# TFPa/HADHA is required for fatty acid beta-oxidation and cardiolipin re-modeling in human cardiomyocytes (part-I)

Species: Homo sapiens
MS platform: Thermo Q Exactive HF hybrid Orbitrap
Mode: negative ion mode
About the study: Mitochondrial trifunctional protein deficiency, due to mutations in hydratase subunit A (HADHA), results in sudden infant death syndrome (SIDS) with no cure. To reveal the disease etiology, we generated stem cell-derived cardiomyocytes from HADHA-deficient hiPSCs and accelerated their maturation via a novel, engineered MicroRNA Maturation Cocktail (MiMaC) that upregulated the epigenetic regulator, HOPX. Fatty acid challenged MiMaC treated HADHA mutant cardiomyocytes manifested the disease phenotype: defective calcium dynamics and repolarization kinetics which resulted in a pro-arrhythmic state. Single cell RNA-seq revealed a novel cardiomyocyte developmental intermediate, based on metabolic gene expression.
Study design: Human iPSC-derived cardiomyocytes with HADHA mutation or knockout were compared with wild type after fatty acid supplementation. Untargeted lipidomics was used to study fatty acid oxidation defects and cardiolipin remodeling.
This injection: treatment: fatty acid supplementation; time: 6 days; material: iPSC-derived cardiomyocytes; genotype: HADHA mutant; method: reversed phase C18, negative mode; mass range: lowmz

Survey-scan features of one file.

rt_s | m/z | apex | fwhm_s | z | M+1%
695 | 373.0108 | 1.6e5 | 4 | - | -
695 | 185.0422 | 1.2e5 | 4 | - | -
695 | 212.9251 | 1.9e5 | 4 | - | -
695 | 209.0666 | 1.5e5 | 5 | - | -
695 | 347.1712 | 1.5e5 | 6 | - | -
695 | 407.1923 | 1.4e5 | 6 | - | -
695 | 320.9349 | 1.4e5 | 4 | - | -
695 | 110.0347 | 1.3e5 | 2 | - | -
695 | 142.0192 | 9.2e5 | 121 | - | -
695 | 185.0813 | 1.7e5 | 5 | - | -
695 | 426.9823 | 1.5e5 | 6 | - | -
695 | 141.0472 | 1.4e5 | 7 | - | -
695 | 208.3526 | 1.3e5 | 7 | - | -
695 | 137.0346 | 1.2e5 | 3 | - | -
695 | 384.9719 | 1.1e5 | 5 | - | -
696 | 255.0727 | 3.8e5 | 7 | - | -
696 | 277.0282 | 2.5e5 | 9 | - | -
696 | 212.1316 | 7.9e5 | 22 | 1 | 8
696 | 330.9637 | 2.8e5 | 8 | - | -
696 | 143.0201 | 2.3e5 | 10 | - | -
696 | 197.0480 | 2.1e5 | 7 | - | -
696 | 263.0125 | 1.6e5 | 3 | - | -
696 | 157.0509 | 1.6e5 | 3 | - | -
697 | 109.0395 | 2.6e5 | 33 | - | -
697 | 248.9604 | 1.9e5 | 6 | - | -
697 | 215.8974 | 1.5e5 | 14 | - | -
697 | 141.0457 | 1.4e5 | 5 | - | -
697 | 262.9762 | 6.1e5 | 8 | - | -
697 | 341.1279 | 2.4e5 | 8 | - | -
697 | 259.1188 | 1.7e5 | 10 | - | -
697 | 270.9750 | 1.6e5 | 4 | - | -
697 | 380.2728 | 1.4e5 | 9 | - | -
697 | 173.0813 | 1.2e5 | 4 | - | -
698 | 379.2797 | 4.2e5 | 44 | - | -
698 | 194.9880 | 3.9e5 | 45 | - | -
698 | 363.2575 | 2.6e5 | 16 | 1 | 18
698 | 212.0933 | 2.4e5 | 26 | - | -
698 | 465.3266 | 2.3e5 | 12 | - | -
698 | 337.3115 | 2.1e5 | 6 | - | -
698 | 391.3187 | 2.1e5 | 8 | - | -
698 | 119.0239 | 2.1e5 | 10 | - | -
698 | 334.9505 | 1.9e5 | 8 | - | -
698 | 453.2343 | 1.8e5 | 5 | - | -
698 | 215.0919 | 1.5e5 | 7 | - | -
698 | 449.2395 | 1.5e5 | 2 | - | -
698 | 437.2395 | 1.5e5 | 2 | - | -
698 | 407.2835 | 1.4e5 | 3 | - | -
698 | 461.2398 | 1.4e5 | 3 | - | -
698 | 299.1499 | 1.4e5 | 3 | - | -
698 | 361.1870 | 1.2e5 | 3 | - | -
698 | 274.1814 | 1.2e5 | 8 | - | -
698 | 141.0521 | 4.1e5 | 2 | - | -
698 | 212.0542 | 2.5e5 | 8 | - | -
699 | 121.9429 | 3.4e5 | 4 | - | -
699 | 577.4154 | 2.9e5 | 6 | 1 | 46
699 | 144.0267 | 2.5e5 | 4 | - | -
699 | 391.3119 | 1.4e5 | 7 | - | -
699 | 157.9698 | 1.3e5 | 5 | - | -
699 | 159.9853 | 1.1e5 | 4 | - | -
699 | 212.0164 | 7.5e5 | 5 | - | -
699 | 933.7273 | 1.4e5 | 3 | - | -
700 | 405.3041 | 3.2e5 | 36 | - | -
700 | 114.9351 | 2.5e5 | 16 | - | -
700 | 158.9380 | 2.0e5 | 2 | - | -
700 | 140.9850 | 1.8e5 | 5 | - | -
700 | 492.3623 | 9.1e5 | 20 | - | -
700 | 212.1339 | 5.7e5 | 3 | - | -
700 | 143.9904 | 3.6e5 | 102 | - | -
700 | 185.9105 | 2.2e5 | 3 | - | -
700 | 340.9402 | 2.1e5 | 6 | - | -
700 | 820.6425 | 1.5e5 | 5 | 1 | 30
700 | 244.9531 | 1.2e5 | 2 | - | -
701 | 139.0059 | 6.0e5 | 4 | - | -
701 | 160.9785 | 1.8e5 | 6 | - | -
701 | 121.0283 | 1.8e5 | 7 | - | -
702 | 116.9713 | 5.0e5 | 38 | - | -
702 | 211.2262 | 1.4e5 | 2 | - | -
703 | 208.3501 | 1.4e5 | 13 | - | -
703 | 311.2956 | 1.2e5 | 3 | - | -
704 | 215.8989 | 1.4e5 | 4 | - | -
704 | 450.3154 | 4.2e5 | 26 | - | -
704 | 891.6806 | 1.3e5 | 3 | - | -
704 | 672.4176 | 1.1e5 | 1 | - | -
704 | 369.1593 | 1.1e5 | 6 | - | -
705 | 158.9381 | 3.0e5 | 3 | - | -
705 | 118.9683 | 1.9e5 | 7 | - | -
705 | 469.2660 | 1.6e5 | 12 | - | -
705 | 282.2521 | 1.5e5 | 2 | - | -
705 | 140.9849 | 1.5e5 | 9 | - | -
705 | 208.3536 | 1.4e5 | 7 | - | -
705 | 122.0348 | 1.3e5 | 4 | - | -
706 | 139.0059 | 7.0e5 | 3 | - | -
706 | 212.9256 | 2.0e5 | 4 | - | -
706 | 211.2288 | 1.8e5 | 3 | - | -
707 | 212.0151 | 5.8e5 | 4 | - | -
707 | 112.9844 | 1.1e6 | 14 | - | -
708 | 212.0967 | 1.3e5 | 15 | - | -
708 | 212.0555 | 2.4e5 | 13 | - | -
708 | 218.9308 | 1.4e5 | 4 | - | -
709 | 483.3279 | 1.2e5 | 5 | - | -
709 | 493.3604 | 1.8e5 | 19 | - | -
710 | 1116.8954 | 1.9e5 | 3 | - | -
710 | 941.7867 | 1.3e5 | 16 | - | -
712 | 212.9283 | 1.4e5 | 3 | - | -
712 | 146.0237 | 1.3e5 | 2 | - | -
712 | 358.9951 | 1.4e5 | 3 | - | -
714 | 215.8997 | 1.2e5 | 5 | - | -
714 | 435.2239 | 1.1e5 | 4 | - | -
715 | 1002.8125 | 1.8e5 | 2 | - | -
715 | 279.2330 | 1.6e5 | 3 | - | -
715 | 215.8965 | 1.2e5 | 2 | - | -
715 | 407.2836 | 1.2e5 | 4 | - | -
715 | 220.0198 | 2.4e5 | 25 | - | -
715 | 805.6246 | 1.2e5 | 8 | - | -
716 | 226.9627 | 1.8e5 | 15 | - | -
716 | 481.3309 | 2.6e5 | 10 | - | -
716 | 391.3187 | 1.8e5 | 5 | - | -
716 | 578.4176 | 1.4e5 | 4 | - | -
716 | 605.4469 | 1.3e5 | 3 | - | -
716 | 459.3275 | 1.2e5 | 3 | - | -
717 | 806.6275 | 1.2e5 | 3 | - | -
718 | 212.1334 | 6.8e5 | 13 | - | -
718 | 215.8989 | 1.4e5 | 3 | - | -
718 | 211.2276 | 1.7e5 | 5 | - | -
718 | 208.3506 | 1.3e5 | 5 | - | -
719 | 891.6806 | 1.8e5 | 9 | - | -
719 | 706.5570 | 1.7e5 | 5 | - | -
719 | 212.9279 | 1.7e5 | 2 | - | -
719 | 391.4303 | 1.4e5 | 7 | - | -
719 | 1075.8502 | 1.2e5 | 12 | - | -
720 | 1115.8940 | 4.0e5 | 17 | - | -
720 | 819.6407 | 3.3e5 | 14 | 1 | 66
720 | 619.4624 | 3.0e5 | 22 | 1 | 62
720 | 933.7279 | 2.3e5 | 2 | 1 | 66
720 | 1073.8468 | 2.3e5 | 2 | - | -
720 | 1001.8084 | 1.9e5 | 7 | - | -
720 | 777.5939 | 1.8e5 | 3 | - | -
720 | 323.2206 | 1.2e5 | 7 | - | -
720 | 212.1014 | 1.1e5 | 5 | - | -
720 | 1003.8120 | 1.1e5 | 6 | - | -
720 | 210.0591 | 2.4e5 | 71 | - | -
720 | 391.1445 | 1.2e5 | 2 | - | -
720 | 885.9393 | 1.1e5 | 2 | - | -
721 | 212.0185 | 7.6e5 | 22 | 1 | 13
721 | 212.0557 | 2.8e5 | 7 | - | -
721 | 1101.8783 | 1.4e5 | 14 | 1 | 90
721 | 140.9851 | 1.2e5 | 4 | - | -
722 | 705.5535 | 2.1e5 | 8 | - | -
723 | 1074.8502 | 2.8e5 | 8 | - | -
723 | 389.2913 | 1.8e5 | 2 | - | -
723 | 158.8914 | 1.3e5 | 8 | - | -
724 | 211.2296 | 1.7e5 | 2 | - | -
724 | 212.9250 | 1.7e5 | 2 | - | -
724 | 393.2847 | 9.1e5 | 73 | - | -
724 | 134.0461 | 7.1e5 | 14 | - | -
724 | 365.2673 | 2.3e5 | 28 | - | -
724 | 465.3259 | 2.2e5 | 7 | - | -
724 | 159.0105 | 1.8e5 | 6 | - | -
724 | 302.0888 | 1.6e5 | 4 | - | -
724 | 100.9506 | 1.6e5 | 6 | - | -
724 | 253.2173 | 1.4e5 | 2 | - | -
724 | 332.2706 | 1.2e5 | 3 | - | -
725 | 212.1302 | 7.8e5 | 5 | 1 | 8
725 | 394.2632 | 6.1e5 | 34 | - | -
725 | 1013.8267 | 1.7e5 | 9 | - | -
725 | 329.1912 | 1.5e5 | 4 | - | -
725 | 391.4285 | 1.3e5 | 7 | - | -
725 | 313.1813 | 1.3e5 | 3 | - | -
725 | 301.9118 | 1.3e5 | 5 | - | -
725 | 299.2018 | 1.2e5 | 3 | - | -
726 | 270.2521 | 1.1e5 | 4 | - | -
726 | 1116.8971 | 4.4e5 | 12 | - | -
726 | 1056.8762 | 2.5e5 | 14 | - | -
726 | 212.9279 | 1.6e5 | 2 | - | -
726 | 927.9867 | 1.3e5 | 5 | 1 | 50
727 | 212.0558 | 2.0e5 | 10 | - | -
727 | 359.1535 | 1.5e5 | 7 | - | -
728 | 218.9309 | 1.5e5 | 12 | - | -
728 | 1014.8274 | 1.3e5 | 4 | - | -
728 | 1057.8777 | 1.3e5 | 4 | 1 | 33
729 | 1117.8973 | 2.8e5 | 7 | 1 | 45
729 | 439.2838 | 1.3e5 | 2 | - | -
729 | 395.2657 | 1.2e5 | 6 | - | -
729 | 212.0933 | 2.1e5 | 15 | - | -
729 | 200.9969 | 1.2e5 | 7 | - | -
730 | 212.0191 | 6.7e5 | 7 | 1 | 9
730 | 956.0168 | 1.2e5 | 5 | - | -
731 | 407.1920 | 1.8e5 | 14 | - | -
731 | 130.9910 | 1.8e5 | 5 | - | -
731 | 307.1399 | 1.4e5 | 2 | - | -
731 | 257.2395 | 1.2e5 | 2 | - | -
732 | 134.0461 | 7.1e5 | 4 | - | -
732 | 1055.8731 | 2.4e5 | 14 | - | -
732 | 970.0321 | 1.5e5 | 4 | - | -
733 | 211.2264 | 1.3e5 | 10 | - | -
734 | 102.9307 | 8.5e5 | 27 | - | -
734 | 453.2347 | 1.4e5 | 8 | - | -
734 | 247.1186 | 1.3e5 | 5 | - | -
734 | 391.1510 | 1.2e5 | 9 | - | -
734 | 212.1315 | 6.9e5 | 12 | - | -
734 | 151.0390 | 3.3e5 | 11 | - | -
734 | 1012.0800 | 1.8e5 | 4 | - | -
734 | 213.9633 | 1.7e5 | 7 | - | -
734 | 189.8607 | 1.5e5 | 6 | - | -
735 | 212.0160 | 7.0e5 | 4 | - | -
735 | 113.0596 | 3.8e5 | 20 | - | -
735 | 259.1188 | 3.2e5 | 35 | - | -
735 | 417.3224 | 2.8e5 | 48 | - | -
735 | 199.1699 | 2.5e5 | 9 | - | -
735 | 274.1814 | 2.0e5 | 6 | - | -
735 | 212.1001 | 1.9e5 | 3 | - | -
735 | 213.1856 | 1.8e5 | 4 | - | -
735 | 431.2284 | 1.7e5 | 7 | - | -
735 | 403.1976 | 1.7e5 | 3 | - | -
735 | 313.1812 | 1.5e5 | 5 | - | -
735 | 587.5085 | 1.5e5 | 3 | - | -
735 | 198.0588 | 1.4e5 | 5 | - | -
735 | 329.1612 | 1.4e5 | 5 | - | -
735 | 391.1435 | 1.3e5 | 2 | - | -
735 | 375.1661 | 1.2e5 | 4 | - | -
735 | 325.3113 | 1.2e5 | 5 | - | -
735 | 363.1665 | 1.1e5 | 6 | - | -
735 | 195.1020 | 1.1e5 | 11 | - | -
735 | 998.0644 | 1.4e5 | 3 | 1 | 96
735 | 459.3272 | 1.3e5 | 3 | - | -
736 | 158.9666 | 1.9e5 | 7 | - | -
736 | 1013.0834 | 1.7e5 | 2 | - | -
736 | 381.3740 | 1.4e5 | 6 | - | -
736 | 615.5402 | 1.2e5 | 4 | - | -
736 | 229.1444 | 1.1e5 | 6 | - | -
736 | 212.1282 | 5.9e5 | 7 | - | -
736 | 285.2708 | 1.5e5 | 6 | - | -
736 | 329.1912 | 1.1e5 | 6 | - | -
737 | 435.3420 | 2.1e5 | 4 | - | -
737 | 299.1500 | 1.6e5 | 2 | - | -
737 | 158.9685 | 1.6e5 | 5 | - | -
737 | 387.2027 | 1.4e5 | 5 | - | -
737 | 211.2286 | 1.8e5 | 6 | - | -
737 | 212.9256 | 1.7e5 | 3 | - | -
737 | 341.1276 | 1.2e5 | 5 | - | -
737 | 140.0093 | 1.2e5 | 3 | - | -
738 | 352.2131 | 2.0e5 | 11 | - | -
738 | 301.1658 | 1.5e5 | 3 | - | -
738 | 1040.1111 | 1.3e5 | 4 | 1 | 102
738 | 1054.1264 | 1.3e5 | 3 | 1 | 83
738 | 439.2841 | 1.2e5 | 4 | - | -
738 | 212.0557 | 2.1e5 | 12 | - | -
738 | 297.1530 | 2.1e5 | 10 | - | -
738 | 127.0386 | 1.2e5 | 3 | - | -
738 | 186.1130 | 1.1e5 | 5 | - | -
739 | 215.8967 | 1.3e5 | 6 | - | -
740 | 221.1544 | 1.1e5 | 3 | - | -
740 | 119.9458 | 9.4e5 | 58 | - | -
740 | 223.9844 | 4.3e5 | 21 | - | -
740 | 1061.9425 | 2.2e5 | 2 | - | -
740 | 405.2132 | 2.0e5 | 14 | - | -
740 | 1083.1605 | 1.4e5 | 4 | - | -
740 | 213.1492 | 1.4e5 | 4 | - | -
740 | 283.2563 | 1.3e5 | 3 | - | -
740 | 475.2556 | 1.2e5 | 3 | - | -
741 | 151.0390 | 3.3e5 | 25 | - | -
741 | 208.3533 | 1.2e5 | 3 | - | -
742 | 239.0956 | 8.4e5 | 28 | - | -
742 | 150.0009 | 4.8e5 | 40 | - | -
742 | 333.1556 | 3.5e5 | 32 | - | -
742 | 243.1236 | 2.7e5 | 15 | - | -
742 | 285.2708 | 2.1e5 | 6 | - | -
742 | 337.2363 | 2.0e5 | 20 | - | -
742 | 344.1354 | 1.9e5 | 5 | - | -
742 | 123.0110 | 1.8e5 | 15 | - | -
742 | 291.1450 | 1.7e5 | 7 | - | -
742 | 199.0971 | 1.5e5 | 12 | - | -
742 | 255.1963 | 1.4e5 | 4 | - | -
742 | 261.1344 | 1.3e5 | 2 | - | -
742 | 269.1396 | 1.3e5 | 2 | - | -
742 | 287.1501 | 1.2e5 | 5 | - | -
742 | 327.1810 | 1.2e5 | 4 | - | -
742 | 212.1005 | 1.1e5 | 3 | - | -
742 | 339.2000 | 4.6e5 | 37 | - | -
742 | 473.2829 | 3.3e5 | 11 | - | -
742 | 241.1079 | 3.2e5 | 33 | - | -
742 | 121.9429 | 3.1e5 | 15 | - | -
742 | 215.0918 | 2.7e5 | 19 | - | -
742 | 321.1555 | 2.6e5 | 16 | - | -
742 | 331.1764 | 2.3e5 | 6 | - | -
742 | 146.9859 | 2.3e5 | 28 | - | -
742 | 326.1878 | 2.2e5 | 5 | - | -
742 | 143.0703 | 2.2e5 | 19 | - | -
742 | 329.1758 | 2.2e5 | 17 | - | -
742 | 421.2086 | 2.1e5 | 2 | - | -
742 | 245.9837 | 2.0e5 | 22 | - | -
742 | 339.3268 | 1.6e5 | 11 | - | -
742 | 225.1128 | 1.6e5 | 4 | - | -
742 | 213.1856 | 1.5e5 | 8 | - | -
742 | 1124.2046 | 1.5e5 | 4 | - | -
742 | 271.1188 | 1.3e5 | 4 | - | -
742 | 275.1502 | 1.3e5 | 6 | - | -
742 | 345.1704 | 1.2e5 | 5 | - | -
742 | 169.0862 | 1.2e5 | 10 | - | -
742 | 199.0065 | 1.2e5 | 4 | - | -
742 | 439.2838 | 1.2e5 | 4 | - | -
742 | 1139.2244 | 1.2e5 | 3 | - | -
742 | 126.0915 | 1.1e5 | 6 | - | -
743 | 211.2262 | 1.4e5 | 2 | - | -
743 | 143.1067 | 1.7e5 | 19 | - | -
743 | 134.0461 | 8.7e5 | 12 | - | -
743 | 290.9689 | 5.9e5 | 26 | - | -
743 | 409.2911 | 3.2e5 | 20 | - | -
743 | 345.1557 | 1.9e5 | 17 | - | -
743 | 135.8936 | 1.7e5 | 5 | - | -
743 | 290.1761 | 1.3e5 | 6 | - | -
743 | 236.0961 | 1.2e5 | 13 | - | -
744 | 116.9197 | 7.3e5 | 32 | - | -
744 | 155.0704 | 5.8e5 | 35 | - | -
744 | 297.2435 | 3.7e5 | 30 | - | -
744 | 317.1606 | 3.1e5 | 32 | - | -
744 | 379.1975 | 2.3e5 | 15 | - | -
744 | 279.2329 | 2.2e5 | 10 | - | -
744 | 158.9667 | 2.0e5 | 3 | - | -
744 | 419.2288 | 2.0e5 | 4 | - | -
744 | 312.1723 | 1.7e5 | 3 | - | -
744 | 162.8415 | 1.7e5 | 3 | - | -
744 | 289.1294 | 1.6e5 | 12 | - | -
744 | 367.3583 | 1.6e5 | 4 | - | -
744 | 153.8675 | 1.6e5 | 7 | - | -
744 | 359.1713 | 1.5e5 | 4 | - | -
744 | 157.0861 | 1.4e5 | 7 | - | -
744 | 435.2237 | 1.4e5 | 7 | - | -
744 | 335.1713 | 1.3e5 | 2 | - | -
744 | 173.0447 | 1.3e5 | 2 | - | -
744 | 271.2280 | 1.3e5 | 7 | - | -
744 | 340.2031 | 1.2e5 | 3 | - | -
744 | 158.8914 | 1.2e5 | 3 | - | -
744 | 242.2205 | 1.2e5 | 5 | - | -
744 | 263.9499 | 9.8e5 | 32 | - | -
744 | 265.9470 | 3.5e5 | 26 | - | -
744 | 282.2521 | 1.8e5 | 27 | - | -
744 | 347.1712 | 1.8e5 | 18 | - | -
744 | 233.1545 | 1.4e5 | 5 | - | -
745 | 204.9400 | 1.6e5 | 17 | - | -
745 | 1180.2659 | 1.2e5 | 3 | - | -
746 | 303.1450 | 1.8e5 | 9 | - | -
746 | 115.0389 | 1.5e5 | 5 | - | -
746 | 201.1128 | 1.3e5 | 5 | - | -
747 | 123.0110 | 2.4e5 | 7 | - | -
747 | 403.1975 | 1.5e5 | 6 | - | -
747 | 215.8984 | 1.3e5 | 6 | - | -
747 | 305.1606 | 2.6e5 | 25 | - | -
747 | 447.2234 | 1.3e5 | 3 | - | -
747 | 277.1293 | 1.2e5 | 5 | - | -
748 | 325.1843 | 9.9e5 | 39 | - | -
748 | 227.2014 | 8.7e5 | 41 | 1 | 16
748 | 212.1299 | 7.4e5 | 10 | - | -
748 | 113.0596 | 3.7e5 | 12 | - | -
748 | 273.1346 | 3.1e5 | 26 | - | -
748 | 269.2124 | 3.0e5 | 37 | - | -
748 | 391.1978 | 2.9e5 | 13 | - | -
748 | 171.1018 | 2.9e5 | 35 | - | -
748 | 227.0922 | 2.8e5 | 15 | - | -
748 | 297.2799 | 2.4e5 | 10 | - | -
748 | 395.1924 | 2.0e5 | 5 | - | -
748 | 335.0514 | 1.9e5 | 3 | - | -
748 | 137.0597 | 1.9e5 | 2 | - | -
748 | 389.1820 | 1.5e5 | 4 | - | -
748 | 264.9503 | 1.4e5 | 3 | - | -
748 | 211.0972 | 1.3e5 | 4 | - | -
748 | 461.2395 | 1.3e5 | 3 | - | -
748 | 301.2174 | 1.3e5 | 2 | - | -
748 | 299.2590 | 1.3e5 | 6 | - | -
748 | 299.2017 | 1.3e5 | 6 | - | -
748 | 459.3269 | 1.3e5 | 5 | - | -
748 | 185.1175 | 1.2e5 | 5 | - | -
748 | 117.0545 | 1.2e5 | 11 | - | -
748 | 243.1596 | 1.2e5 | 4 | - | -
748 | 294.1794 | 3.0e5 | 23 | - | -
748 | 245.1030 | 2.1e5 | 17 | - | -
748 | 265.1480 | 2.0e5 | 9 | - | -
748 | 375.2025 | 1.4e5 | 2 | - | -
748 | 473.2178 | 1.2e5 | 4 | - | -
749 | 435.3419 | 2.4e5 | 18 | - | -
749 | 130.9911 | 2.1e5 | 3 | - | -
749 | 363.2026 | 1.8e5 | 16 | - | -
749 | 437.2392 | 1.7e5 | 6 | - | -
749 | 331.1398 | 1.4e5 | 13 | - | -
749 | 301.1293 | 1.2e5 | 3 | - | -
749 | 315.1815 | 1.2e5 | 5 | - | -
749 | 185.0812 | 2.3e5 | 19 | - | -
749 | 287.1145 | 2.1e5 | 16 | - | -
749 | 417.2128 | 1.4e5 | 5 | - | -
749 | 162.8414 | 1.2e5 | 3 | - | -
749 | 164.8384 | 1.1e5 | 3 | - | -
749 | 191.8573 | 1.1e5 | 10 | - | -
749 | 258.2519 | 4.3e5 | 33 | - | -
749 | 173.0811 | 1.7e5 | 12 | - | -
749 | 175.0603 | 1.4e5 | 2 | - | -
749 | 311.1353 | 1.3e5 | 5 | - | -
749 | 217.1076 | 1.2e5 | 5 | - | -
749 | 298.2469 | 1.2e5 | 3 | - | -
750 | 411.2882 | 1.1e5 | 6 | - | -
750 | 212.0162 | 6.5e5 | 10 | - | -
